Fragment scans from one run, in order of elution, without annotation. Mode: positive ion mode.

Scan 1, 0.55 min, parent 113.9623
	90.947  100.00%
	100.944  9.23%
	102.948  12.45%
	107.958  14.45%
	109.963  10.44%
	113.961  45.78%

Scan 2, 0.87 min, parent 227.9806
	90.947  9.04%
	97.970  17.81%
	107.944  7.40%
	113.957  9.86%
	114.969  20.00%
	118.943  7.67%
	128.950  8.76%
	131.978  11.51%
	142.956  10.41%
	146.959  13.15%
	149.010  10.14%
	151.151  9.59%
	153.954  19.73%
	159.953  7.67%
	163.938  21.92%
	181.950  100.00%
	186.957  24.93%
	202.958  8.76%
	203.955  10.14%
	204.941  15.34%
	204.963  32.06%
	205.972  8.22%

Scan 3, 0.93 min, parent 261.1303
	102.064  16.09%
	114.106  17.63%
	117.969  8.04%
	149.983  12.26%
	153.182  15.71%
	170.993  10.35%
	202.001  15.71%
	206.078  12.65%
	207.951  11.49%
	214.933  9.20%
	222.910  11.49%
	241.912  9.58%
	249.951  9.20%
	252.957  16.48%
	259.109  17.63%
	261.129  100.00%

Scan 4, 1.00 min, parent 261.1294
	166.163  3.99%
	195.905  11.23%
	214.931  13.05%
	219.936  8.33%
	250.850  7.24%
	254.941  8.33%
	258.867  10.14%
	259.114  12.68%
	261.131  100.00%

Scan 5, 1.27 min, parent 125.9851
	84.958  100.00%
	125.988  7.14%

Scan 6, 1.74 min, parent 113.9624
	90.946  100.00%
	100.945  8.66%
	108.957  33.08%
	113.963  22.84%

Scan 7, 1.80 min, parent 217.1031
	84.959  15.21%
	113.962  20.28%
	129.950  13.37%
	130.996  17.52%
	134.929  14.75%
	148.972  10.60%
	180.918  17.97%
	183.059  5.07%
	188.919  9.68%
	213.960  11.06%
	217.102  100.00%

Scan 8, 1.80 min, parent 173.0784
	84.959  46.58%
	89.939  15.53%
	102.939  12.78%
	113.966  15.98%
	119.950  5.02%
	130.957  10.96%
	131.945  14.61%
	148.975  15.98%
	150.013  63.48%
	153.954  12.78%
	167.947  11.87%
	173.076  100.00%

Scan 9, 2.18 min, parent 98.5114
	86.006  30.52%
	87.002  35.08%
	90.945  13.33%
	95.992  14.38%
	96.009  100.00%
	96.067  3.86%

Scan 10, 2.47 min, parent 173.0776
	80.992  10.56%
	85.942  9.94%
	107.946  7.45%
	126.922  10.25%
	128.110  10.87%
	131.925  16.77%
	132.934  11.18%
	133.920  3.73%
	140.956  12.42%
	148.978  11.80%
	149.937  28.88%
	150.012  12.73%
	153.955  11.49%
	155.990  5.28%
	156.974  10.56%
	173.077  100.00%

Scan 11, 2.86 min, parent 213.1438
	111.036  8.42%
	149.866  11.11%
	149.940  18.86%
	150.190  4.04%
	167.948  11.79%
	169.931  7.75%
	196.140  8.75%
	206.977  7.41%
	213.144  100.00%

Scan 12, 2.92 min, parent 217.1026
	130.085  3.49%
	135.924  5.23%
	151.934  12.40%
	157.090  7.56%
	170.957  8.14%
	174.947  6.20%
	192.957  4.85%
	199.168  5.43%
	199.188  5.81%
	210.963  7.17%
	215.100  12.40%
	217.103  100.00%

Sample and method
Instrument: maXis
This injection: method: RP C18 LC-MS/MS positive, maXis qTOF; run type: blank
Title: AMG 500 antibiotics 09222016
Keywords: Fecal, American Gut, antibiotic
